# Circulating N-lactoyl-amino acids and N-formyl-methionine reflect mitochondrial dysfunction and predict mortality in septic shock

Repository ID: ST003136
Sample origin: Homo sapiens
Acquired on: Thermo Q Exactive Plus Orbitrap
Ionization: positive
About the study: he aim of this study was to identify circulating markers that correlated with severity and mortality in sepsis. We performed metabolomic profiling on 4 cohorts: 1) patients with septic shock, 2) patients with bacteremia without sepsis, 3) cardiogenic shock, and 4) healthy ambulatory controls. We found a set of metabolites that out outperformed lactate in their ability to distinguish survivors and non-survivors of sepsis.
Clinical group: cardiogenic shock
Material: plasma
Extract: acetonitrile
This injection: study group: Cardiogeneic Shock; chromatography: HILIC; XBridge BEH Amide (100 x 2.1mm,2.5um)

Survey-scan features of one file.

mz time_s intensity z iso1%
167.107 491 1.1e4 - -
158.092 493 8.6e3 - -
296.918 494 1.0e4 - -
422.869 495 1.1e4 - -
318.900 495 1.1e4 - -
144.985 495 1.0e4 - -
136.087 495 7.8e3 - -
321.914 497 2.1e4 - -
169.094 497 1.4e4 - -
292.127 497 1.3e4 - -
130.958 497 1.0e4 - -
280.900 497 1.0e4 - -
98.043 497 8.9e3 - -
183.077 497 8.5e3 - -
277.199 498 1.1e4 - -
139.988 498 1.0e4 - -
187.071 498 9.8e3 - -
94.930 498 9.4e3 - -
164.082 498 7.3e3 - -
87.046 502 9.7e3 - -
401.887 503 9.3e3 - -
300.928 503 7.9e3 - -
356.880 506 1.4e4 - -
85.048 506 9.3e3 - -
138.091 506 8.8e3 - -
87.063 506 8.8e3 - -
132.076 507 1.4e4 - -
192.088 507 1.1e4 - -
199.069 507 1.0e4 - -
125.082 507 9.6e3 - -
258.947 507 7.6e3 - -
98.975 509 9.0e3 - -
151.087 510 1.1e4 - -
98.096 510 1.0e4 - -
142.098 510 9.8e3 - -
165.066 510 9.4e3 - -
163.075 510 9.3e3 - -
76.059 511 1.1e4 - -
296.046 513 1.3e4 - -
174.112 513 1.1e4 - -
